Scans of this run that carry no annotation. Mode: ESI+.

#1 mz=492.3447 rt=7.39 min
103.077   20 | 117.096   15 | 131.075   100 | 132.075   12 | 155.016   22 | 165.095   16 | 205.125   12 | 327.182   15 | 403.236   15 | 449.304   12 | 492.344   11

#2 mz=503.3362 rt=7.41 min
99.084   8 | 131.072   11 | 165.099   7 | 201.098   9 | 438.290   12 | 467.260   8 | 467.312   100 | 467.812   44 | 468.312   13 | 500.339   11 | 500.383   25 | 501.357   56

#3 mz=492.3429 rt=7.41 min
131.073   100 | 155.015   25 | 205.123   17 | 449.296   19 | 461.273   15 | 489.321   43

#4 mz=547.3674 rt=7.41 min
86.102   8 | 93.075   7 | 103.044   11 | 104.111   30 | 117.096   12 | 125.006   8 | 184.076   100 | 367.324   8 | 433.246   15 | 511.344   11 | 518.346   11 | 518.857   8 | 519.332   11 | 545.320   11 | 545.361   8

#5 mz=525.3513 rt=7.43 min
104.111   47 | 159.105   9 | 181.029   7 | 184.076   100 | 185.082   12 | 258.115   9 | 331.176   6 | 341.312   11 | 353.306   10 | 496.324   14 | 496.831   7 | 506.294   6 | 506.365   8 | 523.362   9

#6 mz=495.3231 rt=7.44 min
131.072   35 | 155.013   45 | 165.098   41 | 184.078   38 | 492.282   29 | 493.293   100

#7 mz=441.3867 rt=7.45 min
95.091   69 | 107.090   49 | 109.106   61 | 111.085   21 | 119.090   44 | 121.105   54 | 123.120   32 | 133.106   50 | 135.121   88 | 145.106   31 | 147.120   55 | 149.137   57 | 159.120   37 | 161.137   75 | 163.152   100 | 165.096   43 | 173.136   36 | 175.152   68 | 177.167   38 | 187.152   42 | 189.167   48 | 191.183   19 | 201.167   53 | 203.183   93 | 204.185   19 | 215.184   59 | 217.197   34 | 219.179   36 | 221.192   26 | 229.198   72 | 233.192   21 | 247.209   30 | 257.232   19 | 269.229   19 | 423.364   68 | 424.365   19

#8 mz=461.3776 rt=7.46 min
81.075   4 | 95.089   4 | 109.106   9 | 123.123   4 | 126.028   4 | 135.121   5 | 137.101   8 | 149.099   8 | 165.067   5 | 165.095   100 | 166.098   18 | 177.096   14 | 191.110   9 | 203.113   5 | 205.126   13 | 425.348   5 | 426.353   7

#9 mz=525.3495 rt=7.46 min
104.113   17 | 117.060   11 | 155.013   14 | 159.106   24 | 184.077   100 | 185.076   12 | 313.199   9 | 341.307   17 | 389.221   10 | 481.364   16 | 482.362   11 | 496.333   30 | 496.837   14 | 523.339   9

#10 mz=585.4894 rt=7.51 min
81.074   7 | 95.090   12 | 97.106   5 | 107.090   4 | 109.106   8 | 121.105   7 | 123.121   10 | 131.076   7 | 133.106   4 | 135.121   11 | 137.136   7 | 147.121   8 | 149.135   4 | 151.116   4 | 155.111   4 | 161.136   8 | 165.131   4 | 173.135   5 | 179.147   5 | 217.199   6 | 223.172   5 | 235.210   9 | 243.214   7 | 244.220   4 | 253.219   9 | 261.224   27 | 262.229   5 | 279.234   100 | 280.237   19 | 297.246   22 | 298.250   5 | 547.353   4 | 567.463   7 | 568.460   4 | 583.359   12 | 583.858   7

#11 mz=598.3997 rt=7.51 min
99.086   18 | 109.107   15 | 117.096   44 | 119.089   15 | 121.103   12 | 123.048   15 | 131.075   54 | 147.120   19 | 163.151   15 | 175.135   18 | 195.142   13 | 208.064   12 | 235.211   15 | 279.235   36 | 337.256   22 | 338.269   15 | 403.360   29 | 462.269   69 | 463.282   19 | 464.275   15 | 562.374   100 | 562.878   70 | 563.371   50 | 569.385   12

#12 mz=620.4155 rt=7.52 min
87.048   10 | 99.085   8 | 108.091   5 | 115.079   5 | 117.094   12 | 131.074   11 | 148.007   6 | 175.135   9 | 233.177   5 | 321.243   5 | 331.956   17 | 347.173   4 | 351.965   8 | 353.202   8 | 371.212   11 | 393.972   12 | 413.977   18 | 415.976   10 | 455.985   17 | 457.992   6 | 475.997   20 | 477.994   24 | 484.253   7 | 502.273   5 | 540.008   100 | 541.018   5 | 558.016   27 | 559.014   7 | 584.384   24 | 584.885   16 | 585.382   6 | 617.395   6 | 618.402   5

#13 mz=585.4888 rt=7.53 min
81.074   8 | 95.090   12 | 107.090   5 | 109.106   15 | 117.094   7 | 121.105   17 | 123.120   18 | 131.076   16 | 133.107   7 | 137.137   9 | 141.129   4 | 147.121   6 | 151.152   5 | 159.122   5 | 161.136   14 | 163.082   6 | 165.133   6 | 173.121   5 | 175.140   5 | 177.132   10 | 179.145   7 | 217.196   11 | 223.174   6 | 235.209   8 | 243.212   12 | 253.217   13 | 254.221   5 | 261.224   31 | 263.170   5 | 279.235   100 | 280.240   17 | 297.248   20 | 547.351   7 | 567.456   6 | 583.362   24 | 583.854   14

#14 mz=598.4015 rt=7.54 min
103.044   46 | 103.082   27 | 108.089   36 | 117.095   100 | 123.048   42 | 126.025   39 | 131.075   69 | 140.072   20 | 157.121   20 | 175.137   72 | 208.069   20 | 233.177   41 | 337.255   56 | 361.186   28 | 367.275   19 | 462.270   97 | 463.269   38 | 464.264   20 | 562.376   55 | 562.874   83 | 563.376   28 | 569.383   45 | 569.883   44 | 570.387   25

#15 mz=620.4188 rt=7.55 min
103.042   10 | 108.091   7 | 115.079   6 | 117.095   11 | 131.074   9 | 157.129   12 | 175.136   17 | 233.178   7 | 289.945   5 | 293.221   5 | 331.960   5 | 351.960   8 | 393.976   12 | 413.979   11 | 415.973   10 | 455.994   10 | 457.982   5 | 463.249   6 | 475.997   19 | 477.994   43 | 484.254   7 | 520.270   5 | 521.291   7 | 540.009   100 | 541.006   10 | 557.943   4 | 558.020   37 | 559.013   5 | 584.376   8 | 584.889   5 | 591.387   11 | 591.881   9 | 617.397   5

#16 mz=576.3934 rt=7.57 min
79.071   22 | 87.049   78 | 99.083   60 | 103.042   45 | 108.091   53 | 115.079   37 | 117.094   96 | 131.075   31 | 135.121   29 | 137.110   24 | 157.125   36 | 175.137   100 | 205.107   25 | 233.174   54 | 371.242   21 | 433.247   21 | 491.269   21 | 540.356   43 | 540.859   62 | 547.370   52 | 547.868   23

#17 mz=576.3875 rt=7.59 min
87.048   85 | 103.044   65 | 108.092   80 | 115.078   41 | 117.095   100 | 137.111   39 | 157.127   52 | 175.137   73 | 233.180   34 | 313.204   38 | 375.201   63 | 433.242   51 | 491.284   26 | 540.859   36 | 541.362   31 | 547.369   86 | 547.863   23 | 548.367   24 | 549.320   27 | 555.438   23

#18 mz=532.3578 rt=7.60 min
131.073   18 | 175.138   6 | 194.112   6 | 312.156   5 | 496.331   100 | 496.837   64 | 497.336   19 | 497.832   7

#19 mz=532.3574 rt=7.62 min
117.096   4 | 131.074   11 | 175.135   9 | 223.130   5 | 259.142   5 | 496.333   100 | 496.836   38 | 497.331   22

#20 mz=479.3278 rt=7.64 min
145.103   18 | 149.138   22 | 165.097   72 | 187.041   66 | 306.282   27 | 315.231   23 | 327.197   26 | 395.258   100 | 396.262   20

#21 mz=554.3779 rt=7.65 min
87.046   14 | 103.042   10 | 117.095   12 | 131.076   11 | 145.090   88 | 146.094   17 | 157.125   11 | 175.136   14 | 313.275   100 | 314.282   19 | 447.296   11 | 517.289   12 | 525.350   35 | 525.850   30

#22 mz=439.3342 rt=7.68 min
81.074   9 | 93.073   14 | 105.072   6 | 107.091   11 | 109.106   13 | 119.091   14 | 121.105   17 | 123.047   12 | 123.120   12 | 133.104   16 | 135.120   22 | 145.103   10 | 147.121   26 | 148.124   6 | 149.136   7 | 157.110   6 | 159.121   11 | 161.137   15 | 163.154   5 | 165.095   100 | 166.100   13 | 173.099   6 | 173.136   6 | 175.114   7 | 175.149   5 | 177.096   12 | 179.112   10 | 187.150   7 | 191.110   7 | 201.168   6 | 203.110   5 | 203.183   13 | 205.127   27 | 215.182   5 | 231.142   6 | 421.313   5

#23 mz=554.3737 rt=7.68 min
87.050   15 | 89.064   18 | 95.091   31 | 117.096   26 | 145.089   56 | 175.140   19 | 313.278   100 | 314.282   17 | 447.254   16 | 505.305   23 | 517.289   17 | 519.301   19 | 525.355   75 | 525.856   41 | 526.356   21

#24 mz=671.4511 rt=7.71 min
117.096   100 | 131.074   69 | 175.138   91 | 233.178   26 | 235.119   29 | 635.415   57

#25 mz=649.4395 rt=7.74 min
81.038   20 | 87.049   34 | 103.044   21 | 108.089   38 | 115.080   25 | 117.095   100 | 131.075   36 | 157.123   30 | 175.138   69 | 233.177   23 | 335.258   31 | 613.407   36 | 613.903   33 | 620.412   20 | 621.423   26 | 647.352   19 | 647.453   51

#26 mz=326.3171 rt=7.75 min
62.066   19 | 69.075   22 | 79.060   14 | 81.075   22 | 83.090   26 | 93.074   27 | 95.090   34 | 97.067   7 | 97.105   18 | 98.066   7 | 107.088   9 | 109.105   18 | 111.082   6 | 111.119   3 | 121.106   28 | 123.121   11 | 125.101   3 | 135.121   44 | 136.126   5 | 149.136   14 | 153.131   4 | 163.152   10 | 165.167   4 | 177.167   6 | 191.184   3 | 247.246   16 | 248.249   4 | 265.254   7 | 308.298   100 | 309.282   72 | 310.286   14 | 311.283   4

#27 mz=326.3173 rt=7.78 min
62.066   16 | 67.060   12 | 69.075   14 | 79.059   18 | 81.074   25 | 83.091   31 | 84.095   3 | 91.059   3 | 93.075   24 | 95.055   4 | 95.090   38 | 96.093   4 | 97.070   7 | 97.105   16 | 98.066   6 | 99.050   3 | 105.075   4 | 107.090   25 | 108.093   3 | 109.105   18 | 111.085   4 | 121.106   39 | 123.120   4 | 125.102   2 | 135.121   36 | 136.124   3 | 149.137   12 | 151.152   3 | 153.131   6 | 163.153   5 | 247.246   5 | 265.256   5 | 307.284   3 | 308.298   100 | 309.284   58 | 310.287   7

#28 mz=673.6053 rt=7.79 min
87.049   3 | 117.095   4 | 175.136   4 | 348.291   64 | 349.290   11 | 479.281   2 | 537.329   3 | 642.419   3 | 671.430   100 | 671.931   87

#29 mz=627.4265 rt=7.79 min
81.036   17 | 87.048   25 | 99.083   43 | 103.043   71 | 108.091   82 | 115.079   37 | 117.095   100 | 157.124   37 | 175.136   75 | 176.140   17 | 186.130   19 | 233.180   45 | 255.157   18 | 303.144   33 | 313.197   24 | 331.214   25 | 361.185   36 | 419.230   75 | 429.287   17 | 477.267   32 | 535.302   44 | 592.401   18 | 593.354   56 | 598.398   59 | 598.904   37 | 599.407   20 | 624.034   34 | 625.030   24 | 625.352   24 | 625.414   27

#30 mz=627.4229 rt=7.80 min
59.058   24 | 81.037   28 | 87.049   29 | 89.064   19 | 99.083   38 | 103.044   33 | 108.091   29 | 115.078   20 | 117.096   100 | 118.099   21 | 137.109   16 | 157.110   24 | 157.126   27 | 175.137   91 | 186.125   27 | 205.109   24 | 233.176   41 | 303.142   20 | 313.202   18 | 331.207   22 | 361.181   49 | 389.254   32 | 419.229   39 | 447.294   21 | 477.257   21 | 535.312   42 | 545.360   17 | 593.356   26 | 598.401   72 | 598.905   50 | 599.406   22 | 624.038   48

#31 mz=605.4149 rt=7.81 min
71.091   8 | 87.049   20 | 99.085   15 | 103.042   16 | 108.090   30 | 115.078   9 | 117.095   22 | 131.073   6 | 137.115   6 | 157.125   15 | 165.094   100 | 166.098   12 | 175.137   25 | 233.176   9 | 313.201   8 | 331.217   5 | 339.297   10 | 371.242   5 | 375.199   14 | 389.253   6 | 431.393   9 | 491.282   10 | 547.360   8 | 549.328   8 | 576.384   16 | 576.893   9 | 602.702   5 | 603.320   12 | 603.402   10

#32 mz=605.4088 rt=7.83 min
87.049   10 | 99.087   15 | 103.044   18 | 108.089   17 | 115.081   10 | 117.095   40 | 132.106   10 | 157.109   21 | 165.094   100 | 175.136   38 | 186.126   13 | 233.179   16 | 265.044   20 | 317.160   19 | 339.284   15 | 375.205   11 | 389.255   10 | 431.393   10 | 433.239   16 | 447.297   12 | 459.242   13 | 463.291   10 | 471.348   11 | 472.336   10 | 491.287   20 | 547.357   15 | 549.330   21 | 569.382   12 | 576.396   28 | 576.896   12 | 577.402   12 | 602.389   17 | 603.338   10

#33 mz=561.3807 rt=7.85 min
117.096   19 | 131.074   13 | 175.136   16 | 331.216   10 | 389.257   10 | 525.352   100 | 525.854   64 | 526.351   13 | 558.019   10 | 558.361   15 | 558.699   8 | 559.357   11

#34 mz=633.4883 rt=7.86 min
131.074   8 | 319.227   10 | 337.238   100 | 338.240   20 | 631.454   5

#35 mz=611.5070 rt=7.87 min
95.090   13 | 109.105   14 | 117.094   8 | 121.106   7 | 123.122   12 | 135.121   7 | 137.137   9 | 141.134   5 | 147.121   9 | 149.137   4 | 151.154   4 | 155.112   4 | 159.119   4 | 161.132   5 | 163.151   5 | 173.124   4 | 175.146   5 | 179.145   7 | 187.151   5 | 191.147   6 | 193.163   4 | 223.173   4 | 243.214   13 | 261.223   30 | 262.226   7 | 263.223   4 | 279.235   100 | 280.236   20 | 297.243   27 | 298.250   9 | 593.479   9 | 594.481   5 | 609.346   23

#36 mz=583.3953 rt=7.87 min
87.049   30 | 99.084   38 | 117.061   26 | 117.097   66 | 145.091   76 | 146.063   27 | 175.135   26 | 331.173   40 | 339.289   56 | 389.208   33 | 528.012   27 | 554.380   100 | 554.878   39

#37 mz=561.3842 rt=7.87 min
87.049   38 | 108.090   15 | 117.095   33 | 118.100   14 | 131.073   18 | 175.136   27 | 525.356   100 | 525.856   64 | 526.353   15 | 558.023   16 | 558.358   40 | 558.693   27 | 559.028   23 | 559.385   19

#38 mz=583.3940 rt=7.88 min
99.084   17 | 115.080   22 | 117.061   17 | 117.093   42 | 131.075   26 | 145.088   29 | 175.136   52 | 233.176   18 | 331.177   22 | 339.288   40 | 389.217   19 | 447.250   22 | 477.307   16 | 481.267   18 | 505.302   26 | 545.368   16 | 554.373   100 | 554.877   46 | 555.370   17 | 581.342   18

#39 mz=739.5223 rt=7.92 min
86.101   39 | 87.048   3 | 87.105   4 | 89.061   2 | 99.086   4 | 108.090   8 | 116.074   37 | 117.095   10 | 120.085   41 | 121.090   3 | 157.125   4 | 166.133   2 | 175.135   6 | 177.114   2 | 233.169   17 | 261.162   11 | 262.167   3 | 263.142   66 | 264.146   9 | 336.304   4 | 346.279   14 | 347.277   3 | 364.285   10 | 365.289   2 | 376.224   3 | 389.256   3 | 431.359   3 | 447.299   2 | 459.359   60 | 460.362   23 | 477.369   9 | 478.375   5 | 624.438   6 | 736.438   2 | 737.485   100 | 737.989   97

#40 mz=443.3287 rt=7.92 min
81.076   5 | 93.074   6 | 95.090   4 | 105.074   4 | 109.104   5 | 121.103   4 | 123.121   10 | 151.078   100 | 152.081   11 | 165.097   24 | 177.096   9 | 189.097   4 | 190.091   9 | 191.109   35 | 201.174   4 | 203.107   4 | 205.124   21 | 206.129   5

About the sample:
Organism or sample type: Mus musculus
Acquired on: impact
Sample: time: day 0 post-infection; material: feces; latitude and longitude as deposited: 32.84 N, 117.26 W; infection phase: pre; health: Chagas disease (infected); extract: 50% methanol; treatment: Trypanosoma cruzi infection (CL+Luc); method: LC-MS C18 positive ESI, maXis Impact
Repository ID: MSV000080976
